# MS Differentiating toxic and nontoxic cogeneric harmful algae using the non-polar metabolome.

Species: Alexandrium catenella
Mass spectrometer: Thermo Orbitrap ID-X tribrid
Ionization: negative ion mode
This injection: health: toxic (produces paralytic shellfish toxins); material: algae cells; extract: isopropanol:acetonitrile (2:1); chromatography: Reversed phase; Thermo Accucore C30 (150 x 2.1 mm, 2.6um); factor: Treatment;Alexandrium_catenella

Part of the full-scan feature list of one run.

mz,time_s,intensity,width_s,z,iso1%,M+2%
709.384,122,4.6e5,5,1,36,-
395.244,122,2.4e5,3,-,-,-
692.459,122,2.3e5,5,1,56,-
720.400,122,2.1e5,4,-,-,-
990.533,122,1.5e5,3,2,117,-
717.422,122,1.0e5,4,1,59,-
1621.893,122,9.0e4,4,-,-,-
450.359,122,8.8e4,5,-,-,-
645.343,122,8.7e4,4,-,-,-
1866.573,122,8.5e4,3,-,-,-
1937.070,122,1.0e5,3,1,56,-
785.409,122,8.6e4,3,-,-,-
467.014,122,8.1e4,9,-,-,-
580.339,123,2.4e5,4,-,-,-
743.341,123,2.1e5,6,-,-,-
618.386,123,1.9e5,7,1,28,-
705.241,123,1.4e5,4,-,-,-
239.060,123,1.2e5,4,-,-,-
887.480,123,1.1e5,13,-,-,-
354.301,123,1.1e5,4,-,-,-
413.270,123,1.0e5,5,-,-,-
345.104,124,1.5e5,20,-,-,-
678.363,124,1.5e5,5,-,-,-
734.186,124,4.9e5,4,1,42,-
425.258,124,4.5e5,4,1,25,-
257.213,124,2.1e5,6,-,-,-
339.290,124,1.8e5,4,-,-,-
353.004,124,9.4e4,27,-,-,-
413.327,124,8.2e4,4,-,-,-
725.396,124,8.1e4,4,-,-,-
341.306,124,7.9e4,4,-,-,-
683.199,125,2.5e5,4,1,53,-
665.325,125,4.3e5,4,1,42,32
469.285,125,2.9e5,4,1,25,-
381.247,125,1.5e5,6,-,-,-
692.344,125,1.2e5,3,-,-,-
497.025,125,9.9e4,8,-,-,-
963.496,125,9.7e4,3,-,-,-
1316.538,125,8.6e4,4,-,-,-
611.033,125,8.4e4,22,-,-,-
1083.490,125,8.4e4,2,1,98,-
401.254,125,8.0e4,4,-,-,-
756.490,126,3.0e5,5,1,58,-
513.311,126,2.0e5,3,1,29,-
707.161,126,2.0e5,4,1,51,-
790.511,126,1.9e5,4,1,58,-
531.319,126,1.9e5,4,-,-,-
939.383,126,1.6e5,3,-,-,-
159.979,126,1.1e5,8,-,-,-
204.989,126,9.5e4,23,-,-,-
351.008,126,9.0e4,7,-,-,-
537.018,126,9.0e4,47,-,-,-
326.988,126,8.3e4,9,-,-,-
909.409,126,8.1e4,2,-,-,-
787.337,126,8.1e4,3,-,-,-
583.038,126,8.0e4,17,-,-,-
375.236,126,3.9e5,4,1,22,-
642.174,126,3.2e5,3,-,-,-
859.450,126,2.7e5,6,1,51,-
401.235,126,2.7e5,4,-,-,-
170.833,126,2.4e5,7,-,-,-
401.164,126,2.4e5,3,-,-,-
610.473,126,2.3e5,3,-,-,-
670.417,126,2.0e5,4,-,-,-
1280.358,126,1.9e5,3,1,51,-
940.386,126,1.6e5,3,-,-,-
200.859,126,1.6e5,4,-,-,-
1279.355,126,1.5e5,3,-,-,-
557.336,126,1.4e5,4,-,-,-
773.414,126,1.2e5,7,-,-,-
699.194,126,1.2e5,3,-,-,-
549.018,126,9.3e4,8,-,-,-
410.236,126,9.0e4,3,-,-,-
1053.511,126,8.2e4,2,-,-,-
639.388,127,1.9e5,4,1,41,-
841.438,127,1.7e5,4,1,57,-
879.478,127,1.7e5,3,-,-,-
458.162,127,1.5e5,4,-,-,-
168.836,127,1.4e5,7,-,-,-
455.014,127,1.1e5,17,-,-,-
875.444,127,1.1e5,8,-,-,-
374.239,127,9.9e4,3,-,-,-
768.952,127,8.6e4,5,-,-,-
1315.536,127,8.3e4,4,-,-,-
489.278,127,4.6e5,4,1,41,-
489.260,127,3.8e5,4,1,39,-
1269.530,127,3.6e5,6,1,91,44
172.830,127,1.4e5,6,-,-,-
1665.957,127,1.3e5,6,-,-,-
1025.077,127,1.1e5,4,-,-,-
929.556,127,9.0e4,3,-,-,-
423.291,128,2.9e5,6,1,39,-
691.427,128,2.4e5,3,-,-,-
411.348,128,2.3e5,4,-,-,-
719.140,128,2.0e5,4,1,58,67
871.565,128,1.6e5,2,-,-,-
991.518,128,1.2e5,2,-,-,-
160.974,128,1.1e5,9,-,-,-
959.501,128,1.0e5,6,-,-,-
775.430,128,9.8e4,3,-,-,-
